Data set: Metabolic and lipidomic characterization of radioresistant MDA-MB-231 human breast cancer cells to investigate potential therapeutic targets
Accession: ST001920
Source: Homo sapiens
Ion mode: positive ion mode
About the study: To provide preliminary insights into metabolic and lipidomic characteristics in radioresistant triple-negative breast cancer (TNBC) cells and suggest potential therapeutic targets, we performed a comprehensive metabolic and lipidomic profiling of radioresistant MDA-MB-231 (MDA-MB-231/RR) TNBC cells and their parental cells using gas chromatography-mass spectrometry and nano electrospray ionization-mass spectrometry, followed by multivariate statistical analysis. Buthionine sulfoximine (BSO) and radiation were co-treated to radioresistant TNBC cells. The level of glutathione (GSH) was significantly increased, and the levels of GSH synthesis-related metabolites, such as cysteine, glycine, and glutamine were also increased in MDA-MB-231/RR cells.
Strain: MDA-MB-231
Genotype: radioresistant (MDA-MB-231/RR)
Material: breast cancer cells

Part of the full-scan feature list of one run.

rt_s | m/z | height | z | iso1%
71 | 718.2 | 2.5e4 | - | -
71 | 616.0 | 2.1e4 | - | -
71 | 734.5 | 3.3e4 | - | -
71 | 1014.1 | 3.3e4 | - | -
71 | 835.3 | 2.4e4 | 1 | 72
71 | 747.4 | 2.3e4 | - | -
71 | 522.5 | 2.1e4 | - | -
71 | 600.8 | 2.1e4 | - | -
71 | 606.7 | 1.9e4 | - | -
71 | 594.4 | 3.9e4 | - | -
71 | 564.1 | 3.0e4 | - | -
71 | 626.9 | 2.7e4 | - | -
71 | 806.3 | 2.4e4 | - | -
71 | 1034.7 | 2.3e4 | - | -
71 | 1071.7 | 2.0e4 | 1 | 89
71 | 609.0 | 3.7e4 | - | -
71 | 822.9 | 3.6e4 | - | -
71 | 783.6 | 3.0e4 | - | -
71 | 611.5 | 2.8e4 | - | -
71 | 833.2 | 2.7e4 | - | -
71 | 782.8 | 2.6e4 | - | -
71 | 757.9 | 2.3e4 | - | -
71 | 840.9 | 2.1e4 | - | -
71 | 921.2 | 2.0e4 | 1 | 73
71 | 746.7 | 2.4e4 | - | -
71 | 910.6 | 2.1e4 | - | -
71 | 811.2 | 2.0e4 | - | -
71 | 797.5 | 3.0e4 | - | -
71 | 692.5 | 2.1e4 | - | -
71 | 985.6 | 2.7e4 | - | -
71 | 798.6 | 2.6e4 | - | -
71 | 734.8 | 2.4e4 | - | -
71 | 797.0 | 2.3e4 | - | -
71 | 763.5 | 2.1e4 | - | -
71 | 897.6 | 1.9e4 | - | -
71 | 758.2 | 3.7e4 | - | -
71 | 768.2 | 3.1e4 | 1 | 57
71 | 623.2 | 2.3e4 | - | -
71 | 795.6 | 2.0e4 | - | -
72 | 1009.6 | 3.9e4 | - | -
72 | 806.5 | 3.0e4 | - | -
72 | 824.3 | 2.7e4 | - | -
72 | 791.2 | 2.6e4 | - | -
72 | 641.4 | 2.4e4 | - | -
72 | 816.4 | 3.5e4 | - | -
72 | 821.0 | 3.3e4 | - | -
72 | 792.4 | 2.3e4 | 1 | 69
72 | 749.2 | 2.0e4 | - | -
72 | 959.5 | 1.9e4 | - | -
72 | 576.0 | 3.1e4 | - | -
72 | 790.7 | 3.0e4 | - | -
72 | 896.4 | 3.0e4 | - | -
72 | 578.1 | 2.9e4 | - | -
72 | 831.6 | 2.8e4 | - | -
72 | 626.9 | 2.7e4 | 1 | 64
72 | 796.4 | 2.7e4 | - | -
72 | 782.5 | 3.3e4 | - | -
72 | 580.0 | 2.5e4 | - | -
72 | 704.5 | 2.4e4 | - | -
72 | 844.4 | 2.0e4 | 1 | 64
72 | 594.8 | 4.0e4 | - | -
72 | 532.2 | 3.8e4 | - | -
72 | 609.6 | 3.1e4 | - | -
72 | 735.5 | 2.1e4 | - | -
72 | 985.3 | 3.1e4 | - | -
72 | 823.0 | 2.9e4 | - | -
72 | 613.1 | 2.8e4 | - | -
72 | 894.8 | 2.5e4 | - | -
72 | 1035.7 | 2.2e4 | - | -
72 | 687.7 | 2.0e4 | - | -
72 | 1034.1 | 1.9e4 | - | -
72 | 768.6 | 2.9e4 | 1 | 77
72 | 704.6 | 2.9e4 | - | -
72 | 706.5 | 2.8e4 | - | -
72 | 624.9 | 2.8e4 | - | -
72 | 1074.7 | 2.0e4 | - | -
72 | 815.2 | 3.9e4 | - | -
72 | 784.6 | 3.8e4 | - | -
72 | 824.5 | 2.6e4 | - | -
72 | 625.2 | 2.3e4 | - | -
72 | 822.1 | 2.2e4 | - | -
72 | 688.0 | 2.0e4 | - | -
72 | 595.2 | 3.9e4 | - | -
72 | 782.6 | 3.8e4 | - | -
72 | 1016.6 | 2.6e4 | - | -
72 | 625.8 | 2.4e4 | - | -
72 | 721.4 | 2.3e4 | 1 | 69
73 | 774.7 | 3.4e4 | - | -
73 | 834.9 | 2.9e4 | - | -
73 | 562.8 | 2.7e4 | - | -
73 | 720.8 | 2.6e4 | - | -
73 | 1035.0 | 2.6e4 | - | -
73 | 776.1 | 2.1e4 | - | -
73 | 614.1 | 2.0e4 | - | -
73 | 633.0 | 1.9e4 | - | -
73 | 1014.4 | 3.3e4 | - | -
73 | 912.5 | 2.8e4 | - | -
73 | 825.1 | 2.8e4 | 1 | 68
73 | 624.6 | 2.5e4 | - | -
73 | 784.1 | 2.3e4 | - | -
73 | 822.6 | 2.2e4 | - | -
73 | 1037.2 | 2.2e4 | - | -
73 | 626.8 | 2.1e4 | - | -
73 | 685.3 | 2.1e4 | - | -
73 | 565.2 | 2.0e4 | - | -
73 | 538.2 | 2.0e4 | - | -
73 | 578.9 | 3.5e4 | - | -
73 | 746.5 | 3.4e4 | - | -
73 | 817.5 | 3.1e4 | - | -
73 | 896.7 | 2.9e4 | - | -
73 | 611.3 | 2.9e4 | - | -
73 | 564.5 | 2.4e4 | - | -
73 | 686.2 | 2.4e4 | - | -
73 | 606.7 | 2.0e4 | - | -
73 | 809.3 | 2.2e4 | - | -
73 | 677.1 | 2.0e4 | - | -
73 | 578.7 | 3.9e4 | - | -
73 | 776.2 | 2.6e4 | - | -
73 | 615.0 | 2.6e4 | - | -
73 | 576.1 | 2.3e4 | - | -
73 | 580.6 | 2.3e4 | - | -
73 | 794.3 | 2.0e4 | - | -
73 | 895.7 | 3.6e4 | - | -
73 | 824.8 | 3.2e4 | 1 | 74
73 | 703.5 | 2.9e4 | - | -
73 | 721.4 | 2.7e4 | - | -
73 | 504.6 | 2.3e4 | - | -
73 | 812.7 | 2.2e4 | - | -
73 | 1039.5 | 2.2e4 | - | -
73 | 986.3 | 3.3e4 | - | -
73 | 733.2 | 3.1e4 | - | -
73 | 1168.7 | 2.4e4 | - | -
73 | 797.5 | 2.4e4 | - | -
73 | 590.6 | 2.4e4 | - | -
73 | 676.4 | 2.1e4 | - | -
73 | 617.1 | 1.9e4 | - | -
73 | 703.4 | 3.0e4 | - | -
73 | 718.5 | 2.9e4 | - | -
73 | 822.8 | 2.5e4 | - | -
73 | 584.4 | 2.4e4 | - | -
73 | 1168.3 | 2.2e4 | 1 | 94
73 | 581.0 | 2.0e4 | - | -
74 | 576.9 | 3.1e4 | - | -
74 | 1034.4 | 2.8e4 | - | -
74 | 776.0 | 2.1e4 | - | -
74 | 586.5 | 2.1e4 | - | -
74 | 592.4 | 2.9e4 | - | -
74 | 808.4 | 2.3e4 | - | -
74 | 826.0 | 2.2e4 | - | -
74 | 641.1 | 2.1e4 | - | -
74 | 746.5 | 4.2e4 | - | -
74 | 815.3 | 3.3e4 | - | -
74 | 799.5 | 3.0e4 | - | -
74 | 813.3 | 2.4e4 | 1 | 69
74 | 807.5 | 2.2e4 | - | -
74 | 640.0 | 2.1e4 | - | -
74 | 608.7 | 4.2e4 | - | -
74 | 800.0 | 3.5e4 | - | -
74 | 792.2 | 2.2e4 | - | -
74 | 622.6 | 2.1e4 | - | -
74 | 721.0 | 2.1e4 | 1 | 73
74 | 783.4 | 2.2e4 | - | -
74 | 1014.3 | 3.8e4 | - | -
74 | 575.9 | 2.7e4 | - | -
74 | 508.8 | 2.6e4 | - | -
74 | 748.4 | 2.5e4 | - | -
74 | 894.6 | 2.2e4 | - | -
74 | 821.3 | 3.1e4 | 1 | 57
74 | 611.9 | 2.9e4 | - | -
74 | 601.0 | 2.4e4 | - | -
74 | 612.5 | 2.3e4 | - | -
74 | 773.2 | 2.0e4 | - | -
74 | 563.5 | 3.8e4 | - | -
74 | 585.7 | 3.2e4 | - | -
74 | 809.9 | 2.5e4 | - | -
74 | 806.5 | 2.4e4 | - | -
74 | 1020.2 | 2.0e4 | - | -
75 | 758.1 | 4.0e4 | - | -
75 | 586.2 | 3.5e4 | - | -
75 | 809.6 | 3.0e4 | - | -
75 | 611.5 | 2.8e4 | - | -
75 | 798.5 | 2.8e4 | - | -
75 | 1026.4 | 2.2e4 | - | -
75 | 1015.3 | 2.0e4 | 1 | 71
75 | 508.7 | 3.1e4 | - | -
75 | 780.5 | 3.1e4 | 1 | 45
75 | 593.0 | 3.0e4 | - | -
75 | 832.0 | 2.6e4 | - | -
75 | 719.6 | 2.5e4 | - | -
75 | 772.5 | 2.4e4 | - | -
75 | 732.0 | 2.2e4 | - | -
75 | 628.3 | 2.2e4 | - | -
75 | 1127.3 | 2.1e4 | - | -
75 | 623.3 | 2.0e4 | - | -
75 | 1039.2 | 2.0e4 | - | -
75 | 762.1 | 4.1e4 | 1 | 56
75 | 594.5 | 3.6e4 | - | -
75 | 1042.2 | 2.9e4 | - | -
75 | 748.5 | 2.6e4 | - | -
75 | 684.2 | 2.5e4 | - | -
